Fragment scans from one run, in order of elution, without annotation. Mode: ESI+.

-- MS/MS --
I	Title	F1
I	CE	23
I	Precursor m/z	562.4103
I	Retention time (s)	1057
| mz | RelativeIntensity |
| --- | --- |
| 246.7682 | 940 |
| 259.2649 | 855 |
| 338.2325 | 1000 |
| 340.8505 | 975 |
| 513.7906 | 850 |

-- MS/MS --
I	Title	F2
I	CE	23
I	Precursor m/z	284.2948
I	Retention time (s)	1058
| mz | RelativeIntensity |
| --- | --- |
| 284.2945 | 1000 |

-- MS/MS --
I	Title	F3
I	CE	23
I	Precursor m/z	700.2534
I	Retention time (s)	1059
| mz | RelativeIntensity |
| --- | --- |
| 102.1276 | 1000 |
| 130.9646 | 279 |
| 176.8378 | 256 |
| 206.1355 | 283 |
| 295.1019 | 360 |
| 369.1198 | 350 |
| 439.2115 | 326 |
| 469.9336 | 290 |
| 535.8863 | 300 |
| 585.2013 | 305 |
| 653.0285 | 313 |

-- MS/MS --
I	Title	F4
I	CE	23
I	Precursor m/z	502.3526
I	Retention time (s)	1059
| mz | RelativeIntensity |
| --- | --- |
| 101.0799 | 247 |
| 103.0032 | 289 |
| 191.9099 | 299 |
| 215.9017 | 262 |
| 281.0523 | 445 |
| 299.0620 | 1000 |
| 339.3955 | 279 |
| 415.0365 | 632 |
| 425.2581 | 340 |

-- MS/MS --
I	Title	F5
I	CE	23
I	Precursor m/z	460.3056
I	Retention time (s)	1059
| mz | RelativeIntensity |
| --- | --- |
| 82.0438 | 746 |
| 82.9449 | 907 |
| 94.9284 | 795 |
| 103.0404 | 798 |
| 136.8799 | 753 |
| 221.8433 | 681 |
| 326.8889 | 713 |
| 350.3699 | 730 |
| 400.1796 | 1000 |

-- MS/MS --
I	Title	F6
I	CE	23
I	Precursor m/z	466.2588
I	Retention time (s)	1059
| mz | RelativeIntensity |
| --- | --- |
| 55.6022 | 286 |
| 67.1749 | 376 |
| 70.8332 | 275 |
| 81.0373 | 280 |
| 107.9666 | 625 |
| 132.2750 | 287 |
| 199.4622 | 333 |
| 292.4587 | 304 |
| 301.5315 | 286 |
| 341.6212 | 256 |
| 381.1682 | 1000 |

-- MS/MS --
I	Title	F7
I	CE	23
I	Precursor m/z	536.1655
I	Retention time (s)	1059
| mz | RelativeIntensity |
| --- | --- |
| 59.0844 | 297 |
| 67.0486 | 235 |
| 81.9593 | 237 |
| 164.2037 | 252 |
| 260.8002 | 259 |
| 281.0515 | 577 |
| 299.0621 | 1000 |
| 300.0646 | 284 |
| 415.0372 | 529 |
| 503.1035 | 287 |

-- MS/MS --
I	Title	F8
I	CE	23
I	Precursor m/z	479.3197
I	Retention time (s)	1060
| mz | RelativeIntensity |
| --- | --- |
| 55.3714 | 819 |
| 67.1817 | 927 |
| 74.7346 | 830 |
| 100.4296 | 1000 |
| 112.2638 | 813 |
| 158.3041 | 844 |
| 171.3300 | 977 |

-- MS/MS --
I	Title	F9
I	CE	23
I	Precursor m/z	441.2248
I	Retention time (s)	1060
| mz | RelativeIntensity |
| --- | --- |
| 441.2244 | 1000 |
| 441.2979 | 40 |

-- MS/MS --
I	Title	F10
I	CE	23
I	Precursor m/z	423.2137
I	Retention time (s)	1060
| mz | RelativeIntensity |
| --- | --- |
| 55.0187 | 10 |
| 58.0168 | 8 |
| 89.0597 | 19 |
| 133.0858 | 14 |
| 158.9647 | 9 |
| 286.8044 | 9 |
| 328.7344 | 11 |
| 390.8420 | 8 |
| 406.9275 | 9 |
| 423.2139 | 1000 |

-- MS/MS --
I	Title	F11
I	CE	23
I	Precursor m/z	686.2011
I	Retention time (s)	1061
| mz | RelativeIntensity |
| --- | --- |
| 80.8914 | 40 |
| 144.9357 | 34 |
| 148.1343 | 33 |
| 187.9861 | 40 |
| 192.2390 | 43 |
| 221.0849 | 108 |
| 239.0950 | 137 |
| 240.0965 | 37 |
| 262.1143 | 43 |
| 295.1029 | 51 |
| 297.1012 | 41 |
| 299.0614 | 61 |
| 341.0178 | 64 |
| 342.0174 | 56 |
| 343.0148 | 71 |
| 355.0703 | 285 |
| 356.0711 | 198 |
| 357.0677 | 259 |
| 359.0283 | 211 |
| 360.0289 | 121 |
| 361.0255 | 218 |
| 429.0886 | 505 |
| 430.0891 | 242 |
| 431.0861 | 1000 |
| 491.0549 | 55 |
| 533.0899 | 37 |
| 686.2032 | 111 |

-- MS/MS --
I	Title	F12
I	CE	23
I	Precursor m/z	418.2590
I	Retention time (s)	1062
| mz | RelativeIntensity |
| --- | --- |
| 82.8716 | 934 |
| 132.9558 | 920 |
| 297.2371 | 889 |
| 319.0773 | 978 |
| 329.8241 | 874 |
| 415.0818 | 1000 |

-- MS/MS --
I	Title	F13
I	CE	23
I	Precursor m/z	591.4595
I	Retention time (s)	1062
| mz | RelativeIntensity |
| --- | --- |
| 525.5435 | 8 |
| 591.4590 | 1000 |

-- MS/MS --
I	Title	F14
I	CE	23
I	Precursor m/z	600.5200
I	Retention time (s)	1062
| mz | RelativeIntensity |
| --- | --- |
| 65.9339 | 757 |
| 156.8943 | 683 |
| 172.8094 | 764 |
| 282.0558 | 830 |
| 341.3658 | 893 |
| 415.2520 | 1000 |
| 459.4097 | 742 |
| 462.5659 | 772 |
| 470.7212 | 781 |
| 595.2085 | 863 |

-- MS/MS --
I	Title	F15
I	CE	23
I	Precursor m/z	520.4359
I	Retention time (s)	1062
| mz | RelativeIntensity |
| --- | --- |
| 144.1158 | 898 |
| 205.8275 | 789 |
| 232.8565 | 1000 |
| 356.2498 | 753 |
| 356.4093 | 856 |
| 377.4427 | 763 |

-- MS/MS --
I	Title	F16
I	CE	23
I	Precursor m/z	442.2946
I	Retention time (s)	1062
| mz | RelativeIntensity |
| --- | --- |
| 52.9400 | 168 |
| 67.9610 | 178 |
| 131.9670 | 167 |
| 142.1176 | 202 |
| 205.8797 | 183 |
| 352.7463 | 181 |
| 442.2988 | 1000 |

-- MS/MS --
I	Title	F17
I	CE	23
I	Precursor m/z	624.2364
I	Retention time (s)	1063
| mz | RelativeIntensity |
| --- | --- |
| 77.0616 | 565 |
| 88.9853 | 666 |
| 129.1127 | 581 |
| 148.1546 | 663 |
| 221.0841 | 745 |
| 255.7965 | 624 |
| 295.1047 | 756 |
| 311.2302 | 574 |
| 369.1222 | 1000 |
| 370.2443 | 647 |

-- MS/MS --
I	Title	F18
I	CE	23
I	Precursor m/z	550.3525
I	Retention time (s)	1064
| mz | RelativeIntensity |
| --- | --- |
| 241.8667 | 913 |
| 267.1974 | 1000 |
| 297.6837 | 798 |
| 526.3484 | 899 |

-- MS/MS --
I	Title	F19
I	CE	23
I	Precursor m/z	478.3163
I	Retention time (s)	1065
| mz | RelativeIntensity |
| --- | --- |
| 52.9397 | 982 |
| 59.0871 | 913 |
| 66.2382 | 878 |
| 74.7588 | 1000 |
| 112.6636 | 880 |
| 170.2726 | 970 |
| 223.0886 | 906 |
| 269.4068 | 871 |
| 361.4977 | 852 |

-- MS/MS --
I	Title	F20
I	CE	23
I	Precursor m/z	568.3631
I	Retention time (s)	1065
| mz | RelativeIntensity |
| --- | --- |
| 107.8816 | 140 |
| 128.1456 | 159 |
| 175.9560 | 133 |
| 437.1272 | 141 |
| 462.6509 | 158 |
| 483.2725 | 1000 |

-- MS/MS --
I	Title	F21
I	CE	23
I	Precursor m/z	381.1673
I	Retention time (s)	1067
| mz | RelativeIntensity |
| --- | --- |
| 380.3527 | 9 |
| 381.1673 | 1000 |
| 381.2981 | 57 |
| 381.3570 | 14 |

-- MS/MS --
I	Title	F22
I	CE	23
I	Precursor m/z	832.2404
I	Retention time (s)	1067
| mz | RelativeIntensity |
| --- | --- |
| 158.8844 | 55 |
| 167.0555 | 80 |
| 181.8319 | 65 |
| 221.0845 | 127 |
| 239.0959 | 170 |
| 281.0512 | 107 |
| 299.0615 | 315 |
| 317.6713 | 60 |
| 355.0699 | 1000 |
| 359.0294 | 116 |
| 415.0360 | 152 |
| 429.0898 | 151 |
| 440.7799 | 57 |
| 449.3747 | 55 |
| 471.0175 | 55 |
| 503.1081 | 95 |

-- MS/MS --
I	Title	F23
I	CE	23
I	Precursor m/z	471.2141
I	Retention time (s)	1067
| mz | RelativeIntensity |
| --- | --- |
| 57.0325 | 22 |
| 99.0464 | 22 |
| 106.0750 | 22 |
| 228.1715 | 27 |
| 471.2139 | 1000 |

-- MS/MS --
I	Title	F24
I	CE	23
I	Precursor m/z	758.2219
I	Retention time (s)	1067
| mz | RelativeIntensity |
| --- | --- |
| 91.0573 | 29 |
| 102.1277 | 29 |
| 140.1241 | 24 |
| 149.0451 | 106 |
| 167.0552 | 54 |
| 183.8133 | 25 |
| 184.0734 | 34 |
| 221.0845 | 165 |
| 225.0432 | 82 |
| 239.0948 | 204 |
| 281.0508 | 338 |
| 283.0310 | 25 |
| 295.1031 | 61 |
| 299.0616 | 1000 |
| 341.0192 | 114 |
| 355.0700 | 465 |
| 356.0672 | 31 |
| 359.0288 | 357 |
| 369.1216 | 33 |
| 397.2541 | 30 |
| 415.0370 | 398 |
| 429.0887 | 625 |
| 475.0020 | 28 |
| 503.1073 | 465 |
| 705.8210 | 26 |
| 758.2239 | 62 |

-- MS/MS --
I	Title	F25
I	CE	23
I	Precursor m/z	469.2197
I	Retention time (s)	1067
| mz | RelativeIntensity |
| --- | --- |
| 67.0347 | 23 |
| 183.0060 | 24 |
| 469.2193 | 1000 |

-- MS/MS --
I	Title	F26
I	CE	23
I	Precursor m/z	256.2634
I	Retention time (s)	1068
| mz | RelativeIntensity |
| --- | --- |
| 256.1857 | 10 |
| 256.2632 | 1000 |

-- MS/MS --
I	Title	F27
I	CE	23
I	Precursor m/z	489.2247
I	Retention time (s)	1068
| mz | RelativeIntensity |
| --- | --- |
| 93.0561 | 6 |
| 264.8466 | 6 |
| 305.2397 | 6 |
| 353.7141 | 5 |
| 377.1888 | 7 |
| 400.1503 | 6 |
| 433.2484 | 8 |
| 489.2245 | 1000 |

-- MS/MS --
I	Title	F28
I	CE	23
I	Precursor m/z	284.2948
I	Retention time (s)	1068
| mz | RelativeIntensity |
| --- | --- |
| 284.2946 | 1000 |

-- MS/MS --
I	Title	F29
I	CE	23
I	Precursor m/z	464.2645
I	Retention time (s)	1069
| mz | RelativeIntensity |
| --- | --- |
| 96.8921 | 958 |
| 149.0382 | 960 |
| 224.7514 | 1000 |
| 280.0478 | 814 |
| 296.2125 | 843 |
| 357.9953 | 787 |
| 359.8696 | 959 |

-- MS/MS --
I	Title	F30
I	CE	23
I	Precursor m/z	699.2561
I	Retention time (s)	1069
| mz | RelativeIntensity |
| --- | --- |
| 86.0898 | 112 |
| 102.1277 | 1000 |
| 102.9277 | 83 |
| 128.0768 | 83 |
| 142.0289 | 96 |
| 218.0946 | 120 |
| 239.0950 | 114 |
| 245.9388 | 88 |
| 290.9998 | 87 |
| 295.1036 | 122 |
| 296.1053 | 91 |
| 299.0628 | 95 |
| 369.1219 | 135 |
| 373.7226 | 104 |
| 397.3325 | 96 |
| 407.0590 | 109 |
| 425.3645 | 104 |
| 458.9775 | 102 |
| 481.4240 | 124 |
| 509.4574 | 127 |
| 513.8229 | 97 |
| 537.4877 | 180 |
| 551.3777 | 89 |
| 600.3914 | 95 |
| 656.7963 | 96 |

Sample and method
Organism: Homo sapiens
MS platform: Thermo Orbitrap Exploris 240
Study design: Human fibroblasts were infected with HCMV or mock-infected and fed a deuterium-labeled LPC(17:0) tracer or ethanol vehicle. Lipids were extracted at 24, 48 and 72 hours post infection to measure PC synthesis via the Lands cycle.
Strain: HFF-hTERT fibroblasts
Treatment: mock infection
Material: cultured fibroblast cells
Time: 24 hours post infection
Run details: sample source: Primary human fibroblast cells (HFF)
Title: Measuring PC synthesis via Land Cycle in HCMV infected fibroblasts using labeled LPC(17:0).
